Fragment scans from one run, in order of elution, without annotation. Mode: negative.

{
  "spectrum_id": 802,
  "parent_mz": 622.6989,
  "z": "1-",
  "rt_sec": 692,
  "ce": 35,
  "m_z": [538.4995, 537.7846, 454.4518, 370.6760, 286.9122],
  "y": [999, 89, 465, 192, 38]
}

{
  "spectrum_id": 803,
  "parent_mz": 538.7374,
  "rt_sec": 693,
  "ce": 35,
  "m_z": [454.4495, 380.4594, 286.8869],
  "y": [999, 55, 126]
}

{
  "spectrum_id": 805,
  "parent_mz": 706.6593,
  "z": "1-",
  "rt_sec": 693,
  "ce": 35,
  "m_z": [660.3691, 622.9338, 622.2916, 621.4564, 538.4222, 454.4283, 370.7267],
  "y": [63, 23, 999, 43, 902, 313, 176]
}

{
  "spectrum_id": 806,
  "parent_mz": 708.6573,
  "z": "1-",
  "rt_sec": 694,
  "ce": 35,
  "m_z": [624.5611, 623.8731, 622.3020, 540.5152, 538.4921, 466.9399, 456.4744, 372.7364, 370.6877],
  "y": [720, 384, 108, 999, 162, 20, 416, 138, 49]
}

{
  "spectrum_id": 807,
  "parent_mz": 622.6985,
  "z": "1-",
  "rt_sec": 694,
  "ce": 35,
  "m_z": [538.3638, 454.4736, 286.8622],
  "y": [999, 376, 23]
}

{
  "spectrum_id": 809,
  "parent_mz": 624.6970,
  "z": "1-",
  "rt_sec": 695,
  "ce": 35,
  "m_z": [578.7169, 540.5765, 539.8671, 538.2965, 456.4358],
  "y": [26, 999, 74, 104, 326]
}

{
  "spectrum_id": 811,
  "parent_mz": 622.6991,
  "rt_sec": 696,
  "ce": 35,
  "m_z": [538.3223, 454.5312],
  "y": [999, 287]
}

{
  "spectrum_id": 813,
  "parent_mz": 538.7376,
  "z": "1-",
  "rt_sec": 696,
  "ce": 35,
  "m_z": [492.9404, 465.1356, 454.3505, 369.9307],
  "y": [36, 37, 999, 40]
}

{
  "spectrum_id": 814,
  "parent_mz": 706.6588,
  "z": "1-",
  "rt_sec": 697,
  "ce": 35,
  "m_z": [660.0782, 623.0154, 622.3787, 576.3210, 538.6385, 537.7880, 463.3785, 454.6514, 454.0490, 370.7695],
  "y": [39, 214, 999, 49, 378, 255, 39, 159, 75, 61]
}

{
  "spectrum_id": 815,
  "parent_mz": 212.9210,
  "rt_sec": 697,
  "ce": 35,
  "m_z": [128.9382],
  "y": [999]
}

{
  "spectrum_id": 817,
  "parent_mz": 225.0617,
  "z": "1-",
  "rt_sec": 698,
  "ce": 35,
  "m_z": [179.0999],
  "y": [999]
}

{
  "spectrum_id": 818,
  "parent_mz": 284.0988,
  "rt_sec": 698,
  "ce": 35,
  "m_z": [268.9942, 268.0929, 266.2293, 256.8572, 248.0380, 246.0787, 240.0547, 222.2695, 208.1044, 182.0304, 170.1341, 111.0848, 104.1114],
  "y": [107, 41, 440, 61, 51, 66, 61, 96, 71, 999, 64, 145, 66]
}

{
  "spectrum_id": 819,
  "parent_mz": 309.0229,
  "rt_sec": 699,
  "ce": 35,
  "m_z": [292.0233, 278.8097, 262.7437, 224.9972],
  "y": [259, 741, 423, 999]
}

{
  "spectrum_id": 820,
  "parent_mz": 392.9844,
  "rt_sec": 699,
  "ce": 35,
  "m_z": [318.8264, 260.0737, 147.9170, 145.3747],
  "y": [999, 901, 256, 256]
}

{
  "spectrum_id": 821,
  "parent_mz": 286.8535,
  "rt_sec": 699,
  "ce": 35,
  "m_z": [268.0735, 242.2354, 189.0249, 131.0158, 118.9084],
  "y": [522, 729, 643, 647, 999]
}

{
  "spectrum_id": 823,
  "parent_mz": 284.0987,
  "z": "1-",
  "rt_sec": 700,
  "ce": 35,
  "m_z": [269.0522, 265.9538, 247.8959, 246.0328, 241.0970, 240.2567, 227.9176, 211.2609, 196.8981, 194.2211, 193.0606, 184.2117, 182.1141, 103.9035, 99.9984, 99.0286],
  "y": [202, 255, 78, 92, 108, 122, 85, 46, 124, 99, 42, 31, 999, 238, 39, 85]
}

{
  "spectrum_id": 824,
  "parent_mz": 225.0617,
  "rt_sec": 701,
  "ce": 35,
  "m_z": [179.0621],
  "y": [999]
}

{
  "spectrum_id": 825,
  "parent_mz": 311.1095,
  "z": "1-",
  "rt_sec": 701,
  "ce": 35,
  "m_z": [295.0986, 293.2208, 269.1643, 268.1599, 239.1389, 237.2160, 182.8086, 163.0320, 131.1165],
  "y": [136, 339, 147, 348, 330, 999, 147, 110, 295]
}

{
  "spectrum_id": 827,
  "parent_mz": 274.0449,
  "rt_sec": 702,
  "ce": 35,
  "m_z": [256.1397, 246.2412, 131.0119, 113.0427, 103.9611],
  "y": [91, 23, 999, 132, 345]
}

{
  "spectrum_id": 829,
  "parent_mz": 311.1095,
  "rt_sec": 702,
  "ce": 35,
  "m_z": [295.9082, 293.3251, 267.0549, 251.0679, 239.2880, 237.0976, 183.1401, 179.0099, 163.0441, 112.9408],
  "y": [300, 280, 149, 209, 365, 999, 282, 767, 823, 122]
}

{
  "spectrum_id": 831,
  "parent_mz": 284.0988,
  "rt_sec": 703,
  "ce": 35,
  "m_z": [269.0234, 266.2685, 256.1556, 247.9443, 245.9037, 241.0579, 224.1177, 209.9074, 208.1207, 182.0472, 166.1106, 153.9986, 132.9805],
  "y": [646, 305, 128, 173, 78, 152, 100, 149, 125, 999, 153, 61, 99]
}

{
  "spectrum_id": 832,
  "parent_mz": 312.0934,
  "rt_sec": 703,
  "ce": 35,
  "m_z": [294.0552, 293.3470, 284.1302, 253.0415, 228.9278, 214.0359, 186.1672, 173.1687, 132.1546],
  "y": [999, 370, 344, 704, 266, 695, 351, 318, 349]
}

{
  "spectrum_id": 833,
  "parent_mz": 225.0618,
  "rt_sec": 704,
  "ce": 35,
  "m_z": [179.0237],
  "y": [999]
}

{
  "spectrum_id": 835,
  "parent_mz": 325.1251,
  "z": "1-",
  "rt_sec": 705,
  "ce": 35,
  "m_z": [306.9456, 265.0544, 247.0532, 208.9654, 193.0891, 175.0303, 144.9761, 130.8443, 113.0684],
  "y": [31, 355, 27, 26, 999, 20, 44, 54, 82]
}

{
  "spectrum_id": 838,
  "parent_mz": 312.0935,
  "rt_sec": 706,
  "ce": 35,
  "m_z": [294.2932, 292.6474, 236.3301, 131.9375],
  "y": [999, 830, 242, 219]
}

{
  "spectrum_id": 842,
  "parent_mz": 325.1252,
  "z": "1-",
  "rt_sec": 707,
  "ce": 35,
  "m_z": [283.2968, 265.0338, 252.8454, 247.1780, 193.0434, 175.0936, 130.9947],
  "y": [40, 522, 22, 94, 999, 29, 58]
}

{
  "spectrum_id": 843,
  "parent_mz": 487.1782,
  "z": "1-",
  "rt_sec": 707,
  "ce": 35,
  "m_z": [341.1771, 328.9805, 145.0968],
  "y": [999, 30, 771]
}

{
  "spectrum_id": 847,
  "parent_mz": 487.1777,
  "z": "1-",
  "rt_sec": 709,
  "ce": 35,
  "m_z": [341.1432, 144.9885],
  "y": [999, 709]
}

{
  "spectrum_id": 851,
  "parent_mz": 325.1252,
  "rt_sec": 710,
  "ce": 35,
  "m_z": [307.1957, 265.1770, 247.0757, 193.0062, 186.9975, 174.9426, 130.9391, 113.0797],
  "y": [34, 591, 27, 999, 22, 73, 57, 38]
}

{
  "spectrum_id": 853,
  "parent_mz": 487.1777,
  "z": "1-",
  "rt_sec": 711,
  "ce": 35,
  "m_z": [341.1826, 145.0092],
  "y": [999, 783]
}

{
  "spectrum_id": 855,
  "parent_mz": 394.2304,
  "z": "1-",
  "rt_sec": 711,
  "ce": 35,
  "m_z": [173.1103, 145.0278, 126.9203],
  "y": [35, 999, 52]
}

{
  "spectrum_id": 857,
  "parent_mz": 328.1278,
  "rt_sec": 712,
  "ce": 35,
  "m_z": [311.0734, 145.0005, 128.0934, 127.0988],
  "y": [58, 999, 28, 31]
}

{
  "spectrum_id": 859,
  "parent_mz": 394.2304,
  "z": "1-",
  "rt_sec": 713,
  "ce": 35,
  "m_z": [145.0438, 127.9677, 127.0188],
  "y": [999, 69, 81]
}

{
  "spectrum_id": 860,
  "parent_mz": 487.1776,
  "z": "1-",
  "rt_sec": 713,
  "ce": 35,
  "m_z": [342.2318, 341.0953, 146.0923, 145.0800],
  "y": [999, 444, 292, 554]
}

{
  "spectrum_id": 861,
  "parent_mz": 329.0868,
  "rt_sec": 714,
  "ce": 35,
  "m_z": [144.9791, 127.0203],
  "y": [999, 87]
}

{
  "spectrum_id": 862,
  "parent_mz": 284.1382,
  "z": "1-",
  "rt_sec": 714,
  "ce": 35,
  "m_z": [268.9592, 265.1462, 193.9891, 186.1154, 182.1429, 145.1139, 126.9848],
  "y": [217, 30, 37, 51, 112, 999, 74]
}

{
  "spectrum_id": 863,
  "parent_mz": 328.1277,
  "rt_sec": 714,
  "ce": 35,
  "m_z": [145.0215, 127.9621, 127.0728, 109.0502],
  "y": [999, 20, 50, 31]
}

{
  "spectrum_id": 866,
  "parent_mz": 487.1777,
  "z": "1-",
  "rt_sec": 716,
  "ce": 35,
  "m_z": [342.1741, 341.2081, 146.0828, 145.0746],
  "y": [999, 655, 308, 459]
}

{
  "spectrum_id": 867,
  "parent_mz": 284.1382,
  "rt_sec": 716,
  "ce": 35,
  "m_z": [270.2027, 269.1790, 256.1376, 239.8836, 239.0864, 206.2154, 192.0732, 182.1587, 163.1847, 145.9562, 145.0827, 127.1482, 123.0441],
  "y": [52, 674, 51, 248, 32, 68, 74, 98, 92, 26, 999, 91, 42]
}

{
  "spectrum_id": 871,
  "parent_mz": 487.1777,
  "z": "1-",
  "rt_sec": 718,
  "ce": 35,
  "m_z": [385.1091, 342.1604, 341.1304, 301.2713, 179.0273, 146.1313, 145.0240],
  "y": [35, 999, 500, 22, 34, 258, 735]
}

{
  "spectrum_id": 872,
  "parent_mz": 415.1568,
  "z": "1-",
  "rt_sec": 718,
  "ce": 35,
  "m_z": [268.8595, 250.6707, 178.9162],
  "y": [999, 115, 322]
}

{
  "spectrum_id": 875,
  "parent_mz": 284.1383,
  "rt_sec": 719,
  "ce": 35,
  "m_z": [268.9780, 266.2625, 256.0185, 240.1468, 237.9681, 222.9369, 197.0314, 181.9875, 164.0476, 146.0781, 144.9841, 133.1132, 127.9429, 114.0293, 98.8932],
  "y": [185, 80, 89, 89, 80, 36, 24, 354, 44, 449, 999, 36, 48, 91, 116]
}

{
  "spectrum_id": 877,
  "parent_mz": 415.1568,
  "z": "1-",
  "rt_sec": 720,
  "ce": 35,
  "m_z": [342.1763, 325.1384, 301.9228, 269.0436],
  "y": [999, 210, 436, 865]
}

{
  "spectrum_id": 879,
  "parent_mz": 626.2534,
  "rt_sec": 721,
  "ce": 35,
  "m_z": [607.8495, 355.2727],
  "y": [864, 999]
}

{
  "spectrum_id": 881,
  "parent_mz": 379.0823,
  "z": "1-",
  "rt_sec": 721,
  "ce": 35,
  "m_z": [343.2010, 341.1259, 179.0996],
  "y": [417, 999, 25]
}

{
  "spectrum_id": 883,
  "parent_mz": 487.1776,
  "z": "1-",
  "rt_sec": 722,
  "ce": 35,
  "m_z": [470.2667, 342.2045, 341.1395, 325.2715, 305.0900, 281.9406, 179.0547, 146.1633, 145.0227],
  "y": [61, 999, 365, 32, 84, 25, 36, 513, 624]
}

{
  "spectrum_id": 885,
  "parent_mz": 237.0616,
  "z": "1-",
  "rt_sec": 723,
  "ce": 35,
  "m_z": [218.9290, 128.9578, 111.0544, 86.9586],
  "y": [262, 343, 29, 999]
}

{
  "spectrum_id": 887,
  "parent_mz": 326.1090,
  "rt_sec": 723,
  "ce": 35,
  "m_z": [308.0373, 266.1892, 265.2272, 252.2404, 251.0990, 250.1072, 248.1276, 217.9021, 205.1387, 200.2206, 197.1595, 194.0467, 193.1314, 184.0430, 183.0108, 176.1054, 146.0861, 132.1481],
  "y": [81, 570, 39, 77, 331, 252, 42, 55, 45, 36, 39, 871, 999, 67, 81, 61, 193, 42]
}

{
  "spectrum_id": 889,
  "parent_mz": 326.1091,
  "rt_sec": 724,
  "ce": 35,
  "m_z": [308.1721, 307.2293, 282.3407, 265.9948, 265.2036, 251.0908, 250.0831, 248.0262, 223.0992, 198.0972, 194.1173, 193.0010, 184.1090, 182.8483, 175.9883, 170.1092, 146.0398, 145.0281],
  "y": [44, 80, 72, 744, 44, 350, 278, 170, 79, 120, 999, 871, 101, 414, 132, 54, 181, 185]
}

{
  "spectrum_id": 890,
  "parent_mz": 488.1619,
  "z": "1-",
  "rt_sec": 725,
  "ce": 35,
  "m_z": [396.1111, 350.2720, 348.7101, 342.1122, 341.1611, 338.9738, 305.1096, 281.8290, 280.7592, 236.9310, 221.2482, 180.2097, 179.0314, 146.0370, 145.0371, 142.8984],
  "y": [31, 37, 116, 482, 944, 72, 61, 106, 21, 141, 33, 110, 48, 999, 959, 38]
}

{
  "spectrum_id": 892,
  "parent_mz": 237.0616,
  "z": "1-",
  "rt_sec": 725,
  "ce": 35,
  "m_z": [218.9702, 129.0154, 86.9216],
  "y": [220, 386, 999]
}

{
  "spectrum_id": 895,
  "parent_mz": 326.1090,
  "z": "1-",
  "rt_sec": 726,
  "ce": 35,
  "m_z": [266.1468, 265.3314, 261.3282, 256.3225, 251.0849, 250.1944, 248.0947, 238.1674, 226.2069, 196.9110, 194.1350, 193.0490, 184.0185, 183.1037, 146.0659, 145.1184, 131.0359, 112.8400],
  "y": [479, 83, 122, 61, 243, 93, 64, 67, 42, 37, 398, 741, 218, 810, 999, 724, 37, 56]
}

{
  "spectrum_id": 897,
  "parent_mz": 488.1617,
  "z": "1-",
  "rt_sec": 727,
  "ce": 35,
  "m_z": [342.0890, 341.1179, 280.8553, 222.1024, 146.0270, 145.0851],
  "y": [181, 83, 20, 24, 999, 91]
}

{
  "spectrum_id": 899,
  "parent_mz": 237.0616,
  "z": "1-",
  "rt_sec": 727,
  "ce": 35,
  "m_z": [219.1054, 129.0015, 86.8863],
  "y": [198, 392, 999]
}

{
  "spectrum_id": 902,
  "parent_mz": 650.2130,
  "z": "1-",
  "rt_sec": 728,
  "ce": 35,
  "m_z": [632.3484, 580.6155, 504.2598, 503.0747, 442.9096, 413.0916, 383.2330],
  "y": [55, 24, 176, 999, 423, 60, 307]
}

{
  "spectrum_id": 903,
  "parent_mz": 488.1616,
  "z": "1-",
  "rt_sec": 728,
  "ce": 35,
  "m_z": [344.2907, 343.1452, 146.0721],
  "y": [329, 351, 999]
}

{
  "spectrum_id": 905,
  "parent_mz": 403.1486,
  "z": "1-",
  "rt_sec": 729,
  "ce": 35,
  "m_z": [385.0843, 305.2726, 146.1212, 144.9168, 127.9915],
  "y": [105, 77, 999, 64, 100]
}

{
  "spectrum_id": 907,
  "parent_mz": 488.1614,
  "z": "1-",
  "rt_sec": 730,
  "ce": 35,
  "m_z": [344.1579, 343.1039, 146.0706],
  "y": [386, 324, 999]
}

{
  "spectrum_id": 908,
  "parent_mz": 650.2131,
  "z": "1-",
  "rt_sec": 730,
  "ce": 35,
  "m_z": [632.1171, 504.2366, 503.0641, 442.9131, 412.9870, 383.1730, 341.0015],
  "y": [57, 111, 999, 458, 48, 243, 50]
}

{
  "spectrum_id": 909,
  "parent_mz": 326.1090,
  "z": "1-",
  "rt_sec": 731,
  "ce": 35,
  "m_z": [310.1251, 309.1524, 268.1471, 146.0759, 145.0854, 128.1173],
  "y": [49, 23, 23, 999, 157, 76]
}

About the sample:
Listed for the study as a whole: Petroselinum crispum, blank sample
Acquired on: LTQ-FT (Thermo Fisher Scientific)
Sample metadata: cultivar: Paramount; treatment: greenhouse grown, 34S labeled; tissue: shoot; organism: Petroselinum crispum
Title: LC-MS analysis of parsley
